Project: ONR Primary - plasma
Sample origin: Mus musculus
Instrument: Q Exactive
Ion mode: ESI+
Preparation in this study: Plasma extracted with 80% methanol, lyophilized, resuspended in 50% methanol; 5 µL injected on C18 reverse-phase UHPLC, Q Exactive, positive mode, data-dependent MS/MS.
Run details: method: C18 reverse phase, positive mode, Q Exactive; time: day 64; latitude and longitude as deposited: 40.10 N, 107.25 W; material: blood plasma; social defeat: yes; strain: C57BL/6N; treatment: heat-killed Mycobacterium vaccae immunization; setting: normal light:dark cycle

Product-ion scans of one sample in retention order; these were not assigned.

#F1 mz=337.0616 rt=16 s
large [>10%] at m/z 132.0031 203.0763 204.0242 279.0559 337.0613.
small [<10%] at m/z 62.9821 138.0524 146.0186 175.0453 178.0085 217.0560 221.0871 233.0509 247.0665.

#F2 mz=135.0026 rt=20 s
large [>10%] at m/z 91.0542 119.0491 131.0188.
small [<10%] at m/z 92.0590 135.0027.

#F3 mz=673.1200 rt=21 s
large [>10%] at m/z 204.0243 315.0792 337.0616 338.0638 381.0256.
small [<10%] at m/z 199.9906 279.0560.

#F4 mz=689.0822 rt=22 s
large [>10%] at m/z 315.0789 353.0350 396.9907.
small [<10%] at m/z 182.0422 316.0829.

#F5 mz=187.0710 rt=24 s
large [>10%] at m/z 139.0389 152.0286 166.0260 175.0313 187.0713.
small [<10%] at m/z 56.9652 130.0336 148.0441.

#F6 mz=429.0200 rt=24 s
large [>10%] at m/z 136.0618 225.0547 243.0647 269.0444 287.0546 305.0652 331.0445.
small [<10%] at m/z 56.9652 199.0754 217.0857 261.0754 332.0464 349.0553.

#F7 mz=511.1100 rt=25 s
large [>10%] at m/z 225.0534 243.0645 269.0437 287.0557 305.0656 331.0455.
small [<10%] at m/z 51.0110 56.9653 105.9572 134.0092 153.0495 248.1093 396.8450.

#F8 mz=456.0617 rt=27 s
large [>10%] at m/z 225.0541 243.0646 287.0553 305.0654 331.0447.
small [<10%] at m/z 91.9120 332.0469 349.0558.

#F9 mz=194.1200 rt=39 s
large [>10%] at m/z 58.0656 135.0439 138.0199 174.0121 194.1174.
small [<10%] at m/z 102.0274 129.0148 133.0277 176.1073 188.9235.

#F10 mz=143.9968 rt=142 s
large [>10%] at m/z 84.9597 97.0076 102.9701 120.0236 121.9660 122.0191.
small [<10%] at m/z 62.9293 103.9553 120.9805.

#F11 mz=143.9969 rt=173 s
large [>10%] at m/z 84.9598 97.0076 102.9704 120.0235 121.9661 122.0192.
small [<10%] at m/z 62.9294 120.9811.

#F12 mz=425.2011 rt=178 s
large [>10%] at m/z 322.1600 365.1689 425.2000.
small [<10%] at m/z 66.0194 137.1704 238.7913.

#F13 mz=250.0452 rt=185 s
large [>10%] at m/z 179.1029 232.1694 250.0451.

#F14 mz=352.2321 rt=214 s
large [>10%] at m/z 249.1933 292.1994 352.2320.
small [<10%] at m/z 293.2010.

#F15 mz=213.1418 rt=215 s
large [>10%] at m/z 129.0478 145.0429 191.0591 195.1307 197.1105 213.1416.
small [<10%] at m/z 78.9363 84.9599 107.9026 131.0272 149.9404 179.0999 189.9158 209.0696.

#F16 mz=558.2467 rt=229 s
large [>10%] at m/z 220.0309 558.2463.
small [<10%] at m/z 68.9515 100.0901 225.2487.

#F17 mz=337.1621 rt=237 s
large [>10%] at m/z 85.0285 337.1613.
small [<10%] at m/z 80.8766 80.9481 205.9168.

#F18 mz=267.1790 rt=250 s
large [>10%] at m/z 83.0216 207.1462 267.1790.
small [<10%] at m/z 54.9611 91.9090.

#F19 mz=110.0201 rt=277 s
large [>10%] at m/z 67.0546 72.9373 87.0041.
small [<10%] at m/z 77.9989 90.9476 96.0093.

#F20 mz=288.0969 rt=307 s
large [>10%] at m/z 90.9767 116.0705 288.0967.
small [<10%] at m/z 102.0547.

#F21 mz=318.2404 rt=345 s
large [>10%] at m/z 270.2785 318.2410.
small [<10%] at m/z 64.9640 128.0791 184.9356 267.9408.

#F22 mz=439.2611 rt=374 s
large [>10%] at m/z 105.0698 439.2574.
small [<10%] at m/z 59.9676 185.9839 200.1921 268.8468 273.7556 331.1534 333.1807.

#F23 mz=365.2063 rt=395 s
large [>10%] at m/z 62.9821 347.1945 365.2058.
small [<10%] at m/z 77.9690 86.1156 99.0899 116.9919 172.0471 225.0865 253.0809.

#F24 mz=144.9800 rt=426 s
large [>10%] at m/z 62.9294 103.9555 121.9661.

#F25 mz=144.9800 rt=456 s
large [>10%] at m/z 62.9294 103.9555 121.9661.

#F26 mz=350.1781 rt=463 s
large [>10%] at m/z 307.1355 309.1505 327.1608.
small [<10%] at m/z 72.9375 98.0862 103.8701 193.7833 198.2135 305.1197 344.8719.

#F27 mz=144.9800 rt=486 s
large [>10%] at m/z 62.9295 103.9556 121.9661.

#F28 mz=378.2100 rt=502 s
large [>10%] at m/z 335.1663 337.1822 338.1830 355.1929.
small [<10%] at m/z 85.0426 104.1224 152.8088 333.1493 336.1736 339.0142 356.1975.

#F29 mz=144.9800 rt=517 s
large [>10%] at m/z 62.9294 103.9555 121.9661.

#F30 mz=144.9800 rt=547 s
large [>10%] at m/z 62.9294 103.9555 121.9661.

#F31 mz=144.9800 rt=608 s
large [>10%] at m/z 62.9294 103.9556 121.9661.

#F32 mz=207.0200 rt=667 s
large [>10%] at m/z 115.9642 133.9749 184.0017.
small [<10%] at m/z 67.9651 83.0165 83.8873 93.9174 185.8500.

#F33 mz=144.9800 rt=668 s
large [>10%] at m/z 62.9294 103.9554 121.9661.

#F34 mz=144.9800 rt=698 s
large [>10%] at m/z 62.9294 103.9556 121.9661.

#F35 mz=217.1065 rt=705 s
large [>10%] at m/z 175.0980 217.1045.
small [<10%] at m/z 134.0715 135.0553 136.0503 146.9822 148.0867 149.0827 176.0814 177.0897.

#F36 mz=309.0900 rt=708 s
large [>10%] at m/z 227.0352 228.0194 229.0143 268.0616 309.0886.
small [<10%] at m/z 186.9930 269.0656.

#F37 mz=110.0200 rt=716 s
large [>10%] at m/z 72.9374 77.9989 87.0041.
small [<10%] at m/z 88.0042 90.9476 96.0092.
